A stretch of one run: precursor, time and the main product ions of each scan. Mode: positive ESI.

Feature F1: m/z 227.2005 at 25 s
{"mass": [227.1987,209.1648,199.1092,100.1110,209.0797,90.0848,198.9004,193.9892,193.9368,66.9037,216.1060], "intensity": [999,74,34,31,20,14,14,14,14,13,13]}

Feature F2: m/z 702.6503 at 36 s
{"mass": [292.7836,294.7808,80.9473,256.8197,352.7396,290.7869,350.7428,82.9443,198.8614,254.8214,234.8254,258.8166,196.8646,296.7799,410.6962,252.8363,282.8339,340.7921,236.8228,200.8585,280.8370,354.7360,238.8529,308.7602,306.7640,408.7017,348.7446,232.8297], "intensity": [999,629,401,347,308,292,262,218,205,176,135,133,128,127,91,88,79,68,68,65,65,65,62,62,58,55,48,47]}

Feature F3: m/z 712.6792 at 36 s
{"mass": [256.8198,258.8164,80.9473,198.8608,82.9443,196.8642,254.8223,200.8592,364.8087,306.7641,260.8124,302.7653,316.7763,363.0303,306.8501,138.9058,314.7789,300.7689,96.9212,222.8774,140.9026,244.8096,168.1430,87.9077,109.0146,194.7785,224.1476,71.9295], "intensity": [999,718,607,484,339,316,273,192,137,134,126,124,114,109,108,107,95,89,88,83,82,80,73,59,56,56,55,55]}

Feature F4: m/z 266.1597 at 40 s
{"mass": [266.1559,103.0388,248.1288,248.0923,234.0964,242.8783,175.0610,241.8781,234.1144,216.0869,73.0284], "intensity": [999,18,15,14,13,11,10,9,9,9,8]}

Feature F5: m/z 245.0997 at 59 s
{"mass": [245.0984,203.1028,227.1068,199.1119,185.0940,217.1225,227.1433,144.0657,201.0661,227.0461,128.0702,126.0551,132.0660,99.0441,158.0818,227.0828], "intensity": [999,17,15,14,11,10,9,9,8,7,7,7,7,6,6,5]}

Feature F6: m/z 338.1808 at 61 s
{"mass": [306.1538,338.1846,160.0963,118.0858,288.1433,144.1014,174.1120,204.1224,130.0859,320.1699,142.0857,274.1282,98.0595,74.0597,88.0751,320.1232,102.0543,116.0702,186.1121,256.1175,270.1335,146.0804,320.0718,321.1083,58.0651,238.1071,131.0699,192.1228], "intensity": [999,701,552,208,170,126,107,105,88,82,76,70,55,48,41,38,35,34,34,33,32,28,26,20,20,20,19,19]}

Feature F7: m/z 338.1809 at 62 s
{"mass": [306.1540,338.1844,160.0964,118.0859,288.1436,130.0858,144.1014,204.1224,320.1700,274.1283,142.0858,74.0596,174.1117,116.0703,98.0597,270.1326,146.0808,88.0753,102.0546,186.1116,112.0754,320.1187,320.0726,256.1170,222.1332,131.0700,148.0961,321.1085], "intensity": [999,680,605,205,183,127,99,97,96,61,61,60,60,52,49,42,42,38,36,33,32,28,26,26,26,24,20,20]}

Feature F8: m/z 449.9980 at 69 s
{"mass": [265.0392,221.0496,449.9980,59.0600,231.0966,432.1414,264.0319,220.0424,404.1414,217.0007,406.1563,213.1223,278.0953,188.0701,407.3853,376.1146,422.3513,195.0356,431.6511,171.0760,395.0096,76.9758,348.7435,167.8207,307.2842,113.0600,83.0606,324.0356], "intensity": [999,613,240,208,83,77,64,58,36,32,32,31,25,24,24,24,23,23,23,22,22,21,21,21,21,21,20,20]}

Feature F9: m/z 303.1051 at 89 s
{"mass": [303.1044,285.1464,271.0795,271.1289,275.1014,285.1192,243.1349,257.1524,285.0853,259.1429,128.0701,152.0702,167.0814], "intensity": [999,11,10,10,8,7,7,6,5,5,5,5,5]}

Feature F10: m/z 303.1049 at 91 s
{"mass": [303.1036,271.0775,271.1282,275.1012,285.0857,285.1477,259.1071,243.1364,257.1177,180.1014,285.1202,229.0014], "intensity": [999,10,9,9,9,8,7,7,7,6,5,5]}

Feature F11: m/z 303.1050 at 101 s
{"mass": [303.1034,271.1282,285.0846,285.1410,275.1024,285.1186,257.0917,271.0772,253.1191,243.1357,257.1524], "intensity": [999,15,15,15,12,10,9,8,7,7,6]}

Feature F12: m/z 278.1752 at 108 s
{"mass": [278.1739,260.0894,246.1331,196.0960,232.0959,163.0864,260.1265,214.1065,246.0762,250.1068,261.1226,102.0907,234.1485,218.0805,218.1172,190.0848], "intensity": [999,41,22,19,14,12,12,9,9,7,7,7,6,6,5,5]}

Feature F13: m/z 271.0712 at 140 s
{"mass": [271.0711,211.0261,253.1209,229.1173,211.1090,239.1023,225.0895,197.0954,243.1116,142.0856,253.1536,253.0888,254.1017,225.1261,197.1309,239.1381,183.0789,225.1605,184.0147,64.9450,155.0691,215.0688,243.0759,51.9079,210.0752,252.9782,194.0810,226.1052], "intensity": [999,418,56,44,35,31,23,21,21,19,18,17,16,15,15,13,13,13,12,12,11,11,11,10,10,9,9,9]}

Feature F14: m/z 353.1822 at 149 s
{"mass": [353.1772,335.1243,325.1859,335.1636,321.1086,307.1291,335.0875,292.0805,293.1142,317.1129,336.1083,321.1464,308.1106,289.1173,307.0918,303.0976,275.1047,291.1351,307.1740,309.1440,290.1006,318.0959,336.1448,279.0998,279.1357,263.1027,277.1189,311.1253], "intensity": [999,138,109,62,47,42,34,31,29,26,21,20,17,17,16,15,15,14,14,12,12,12,11,10,10,10,10,9]}

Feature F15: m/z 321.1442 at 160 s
{"mass": [321.1454,303.1328,289.1191,259.1434,303.0991,289.0833,261.1240,271.1066,277.1541,275.1411,285.1240], "intensity": [999,84,37,24,15,14,9,7,7,6,5]}

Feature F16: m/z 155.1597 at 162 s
{"mass": [155.1586,121.0976,92.0600,91.0538,93.0662], "intensity": [999,723,266,157,15]}

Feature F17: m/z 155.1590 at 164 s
{"mass": [155.1586,121.0976,92.0600,91.0538,93.0663], "intensity": [999,733,270,160,13]}

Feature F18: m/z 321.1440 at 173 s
{"mass": [321.1454,303.1328,271.1068,277.1535,289.1169,178.1095,261.1222,303.1002,245.1276,275.1397,289.0831,247.1083,304.1116,293.1165,276.1243], "intensity": [999,248,141,93,48,22,16,16,13,13,7,7,6,5,5]}

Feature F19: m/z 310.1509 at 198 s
{"mass": [310.1502,292.1166,278.0999,264.1213,250.1059,292.1538,293.1201,232.0960,292.0801,292.1895,260.0906,247.1153,246.1112,278.0630,248.0912,274.1049,222.1112,234.1103,236.1263,277.9656,274.1444,278.1384,204.1014,218.0808,236.0906,274.0698,268.1162,124.0748], "intensity": [999,327,253,140,135,134,107,104,101,72,70,63,59,47,45,43,42,40,40,39,36,35,33,33,32,29,29,29]}

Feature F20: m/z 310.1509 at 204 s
{"mass": [310.1506,292.1172,278.1004,292.0815,264.1221,250.1066,246.1112], "intensity": [999,18,10,10,7,6,6]}

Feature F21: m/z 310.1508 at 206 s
{"mass": [310.1519,292.1180,278.1002,292.1544,264.1226,250.1057,232.0960,260.0910,278.0659,292.0822,246.1113,278.1360,277.9668,218.0792,292.1970,222.1113,250.0690,249.9709,236.0908,260.1276,236.1265,274.1077,274.1438,218.1174,234.1128,183.0892,236.1649,246.0762], "intensity": [999,354,190,138,134,129,112,88,80,73,71,66,64,55,53,49,46,42,42,39,39,36,35,34,34,33,33,33]}

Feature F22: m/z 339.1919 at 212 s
{"mass": [339.1922,324.1670,307.1758,210.1599,142.0970,251.1385,228.1589,322.2351,325.1705,322.1281,321.1458,307.1290,321.1812,265.1528,308.1095,308.1781,294.1680,279.1342,293.1496,294.1338,309.1427,265.1206,322.1639,307.0968,290.1021,280.1198], "intensity": [999,180,108,68,53,30,27,21,18,17,17,16,12,12,11,10,9,9,8,8,7,7,6,6,6,5]}

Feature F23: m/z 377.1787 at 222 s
{"mass": [359.1577,317.1107,315.1188], "intensity": [999,628,463]}

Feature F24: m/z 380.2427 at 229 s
{"mass": [380.2430,348.1623,347.1593,349.1724,363.1905], "intensity": [999,14,8,7,5]}

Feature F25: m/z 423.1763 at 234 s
{"mass": [391.1475,373.1394,359.1230,363.1546,405.1623,391.1898], "intensity": [999,855,795,281,246,239]}

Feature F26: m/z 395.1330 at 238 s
{"mass": [363.1544,321.1419,377.1690,335.1580,331.1271,363.1141,317.0639,132.9220,197.8676,353.1324,97.9689,306.3566,236.9305,154.8873,195.2151,92.0538,52.9509,169.0193,199.0685,85.9233,64.0304,254.3086,260.9384], "intensity": [999,444,311,301,279,274,273,226,210,208,205,203,199,196,193,192,189,188,188,183,178,174,169]}

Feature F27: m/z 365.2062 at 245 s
{"mass": [365.2067,333.1434,305.1137,347.1594,333.1799,333.1076,305.1495,315.1338,323.1218,347.1967,347.2328,184.0973,336.3100,196.0983,273.3340,289.1234,289.1534,320.0654,107.9510,161.9433,295.0084,181.9381,53.9790,234.9472,291.1365], "intensity": [999,27,15,13,13,12,10,9,9,8,7,7,7,6,6,6,6,6,6,6,6,5,5,5,5]}

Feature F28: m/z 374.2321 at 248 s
{"mass": [374.2321,356.1504,70.0647,187.1069,360.2444,314.1400,342.1432,314.1038,267.1938,356.1870,236.1632,110.0708,162.1024,315.1332,328.1547,346.1661,357.1435,328.1191,170.1170,342.1012,356.1154,268.0963,346.1280], "intensity": [999,22,18,16,15,10,10,10,9,9,8,7,7,7,7,7,7,7,6,6,6,6,5]}

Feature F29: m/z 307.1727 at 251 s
{"mass": [185.1358,307.1722,186.1391,85.0835,153.1097,105.0330,275.1461,220.1200], "intensity": [999,703,83,15,15,14,14,12]}

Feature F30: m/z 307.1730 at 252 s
{"mass": [185.1361,307.1726,186.1394,153.1100,85.0836,105.0331,275.1464], "intensity": [999,805,80,16,15,14,13]}

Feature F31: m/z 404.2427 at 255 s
{"mass": [404.2441,386.2346,372.1436,386.1628,386.0605,372.1816,344.1116,234.0962], "intensity": [999,15,12,10,9,7,6,5]}

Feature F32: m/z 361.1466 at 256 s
{"mass": [361.1454,361.2149,360.2166], "intensity": [999,61,12]}

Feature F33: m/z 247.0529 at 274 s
{"mass": [247.0528,187.1107,187.0738,229.1921,219.0965,227.0487,201.1265,173.0957,219.0604,159.0807,229.1173,201.0895,215.0692,205.1212,205.0848,219.1193,241.0645,219.0782,159.1163,229.0850,145.0637,173.1313,173.0587], "intensity": [999,17,16,13,11,11,10,10,9,9,8,8,8,7,7,7,7,6,6,6,5,5,5]}

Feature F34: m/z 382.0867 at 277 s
{"mass": [254.1740,98.0959,191.1074], "intensity": [999,910,116]}

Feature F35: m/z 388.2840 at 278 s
{"mass": [388.2452,388.2831,388.2098,388.1444], "intensity": [999,316,103,37]}

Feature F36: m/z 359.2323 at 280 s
{"mass": [359.2339,205.1329,135.0798,161.0957,164.1066,196.1324,341.2209,149.0956,176.1057,342.2054,136.1113,107.0846,160.1113,178.1225,122.0958,251.1384,133.1012,223.1444,312.1969,188.1073,233.1285], "intensity": [999,308,93,82,64,49,48,47,40,40,34,32,32,31,29,29,29,27,27,20,16]}

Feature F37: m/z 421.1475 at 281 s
{"mass": [421.1470,389.1313,361.1405,146.0962,281.1496,389.1696,403.1423,389.2130,298.8819,378.8729,360.6892,217.8470,286.7859,402.2635,328.7148,71.0683,296.0538,103.9112,54.9035,137.0446,56.0146,197.8255,54.9786], "intensity": [999,39,34,31,31,29,28,22,19,18,17,16,16,15,15,15,15,15,14,14,14,14,13]}

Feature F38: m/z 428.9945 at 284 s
{"mass": [354.1878,397.1374,369.1386,411.1494,383.1521,369.1738,199.0416,341.1407,351.1246,355.1232,355.1932,385.1336,344.9709], "intensity": [999,815,763,658,633,616,603,569,553,535,506,504,458]}

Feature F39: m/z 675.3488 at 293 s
{"mass": [675.3461,176.1062,601.3458,602.3494,206.1162,177.1116,234.1113,216.1011,293.1478,328.9533,347.1675,157.9866,466.8974,193.0844,497.0944,101.8601], "intensity": [999,249,222,75,29,28,27,10,9,7,6,5,5,5,5,5]}

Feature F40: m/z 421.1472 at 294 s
{"mass": [421.1453,389.1271,403.1328,389.1716,377.1148,377.1557,361.1340,347.1576,361.1744,347.1201,307.1621,357.1381,403.2236], "intensity": [999,19,15,14,12,11,10,10,7,6,6,6,6]}

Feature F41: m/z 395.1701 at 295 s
{"mass": [395.1711,349.1565,377.2434,363.1518,363.1012,335.1621,351.1346,377.1604,345.1410,377.1189,278.1194,363.1920,237.1596,228.1732,335.1224,363.2275,333.1328,321.1443,183.0765,362.1599,303.1314,313.1422,247.1324,209.0827,291.1701,182.8474,285.1463,141.0537], "intensity": [999,220,138,134,65,59,56,52,42,41,39,39,31,27,26,26,25,24,23,19,18,17,17,17,16,16,16,16]}

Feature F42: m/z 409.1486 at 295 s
{"mass": [409.1434,233.0919,377.1302,347.1610,377.1700,303.1324,365.1581,297.9310,287.0881,235.1475,220.7524,197.1157,139.0770,71.9370,381.1712,163.8359,296.1025,230.0419,227.0308,287.2093,323.7292,53.9631,59.0720], "intensity": [999,57,38,37,33,29,28,23,18,18,18,18,17,17,17,15,15,15,15,14,14,14,13]}

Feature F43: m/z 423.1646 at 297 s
{"mass": [423.1684,254.0628,363.1492,391.1436,379.1714,391.1840,405.1627,141.8233,223.9777,211.1762,415.8461,339.7694,324.9016,84.8834,159.0813,65.0423,65.0450], "intensity": [999,90,54,35,34,27,23,23,23,21,21,21,21,21,20,20,18]}

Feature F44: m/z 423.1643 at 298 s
{"mass": [423.1658,405.2399,391.1399,391.0997,391.1847,241.1273,419.3996,51.9980,148.9557,345.1470,135.9452,410.6591,81.9027,157.2070], "intensity": [999,44,34,27,26,19,17,16,16,16,16,15,15,14]}

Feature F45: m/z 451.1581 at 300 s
{"mass": [451.1524,419.1319,433.1448,389.1555,401.2434,340.6568,295.1608,100.9709,410.6537,234.0110,380.0394,386.2924,122.0967,99.1165,443.1227,203.9140,64.0419], "intensity": [999,36,32,20,18,18,18,18,17,17,17,16,16,16,15,15,15]}

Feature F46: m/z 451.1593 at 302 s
{"mass": [433.1426,419.1361,407.1644,389.1528,432.9590,205.1357,261.0911,308.2046,375.0998,152.9355,345.1317,245.0800,258.0158,210.0066,373.1410,291.1369], "intensity": [999,971,695,599,422,416,410,394,391,378,376,372,371,367,358,338]}

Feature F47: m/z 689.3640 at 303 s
{"mass": [689.3630,248.1278,190.1219,615.3646,220.1316,121.9225,157.9517,195.2248,67.9485,170.9679,279.9712,123.0425,112.8902,307.1642,165.0900,121.1002,491.2467,242.1120,52.0702,87.0471,111.0430,100.9761], "intensity": [999,219,206,183,71,30,30,29,29,28,28,28,27,27,26,26,26,25,23,23,23,22]}

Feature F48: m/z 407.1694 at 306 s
{"mass": [407.1659,375.1511,389.1607,375.1929,363.1361,347.1574], "intensity": [999,69,34,30,30,25]}

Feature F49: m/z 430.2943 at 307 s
{"mass": [430.2997,274.2152,412.2837,190.1581,138.1268,314.1384,246.2201,237.0902,188.1422,413.2867,370.1609,177.1497,399.1497,342.1646], "intensity": [999,420,187,88,39,28,24,21,21,20,19,19,18,18]}

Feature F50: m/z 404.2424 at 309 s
{"mass": [404.2386,344.2205,372.1451,386.1587,386.2661,326.1405,163.1364,358.1645,95.8691,69.9154,301.0338,325.0896,162.1277,216.9505,296.8314,361.2411,179.0563,96.9494,153.0142,135.1278,54.9448,66.0204,106.9008], "intensity": [999,361,19,15,12,11,11,10,7,7,6,6,6,6,6,6,6,6,6,6,6,5,5]}

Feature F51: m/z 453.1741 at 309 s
{"mass": [453.1764,361.1392,435.1641,409.1421,421.1467,204.0403,301.1194,322.9789,227.0755,115.0743], "intensity": [999,57,26,24,24,15,15,14,14,14]}

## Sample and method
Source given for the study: environmental samples
Acquired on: LTQ Orbitrap Elite
Material: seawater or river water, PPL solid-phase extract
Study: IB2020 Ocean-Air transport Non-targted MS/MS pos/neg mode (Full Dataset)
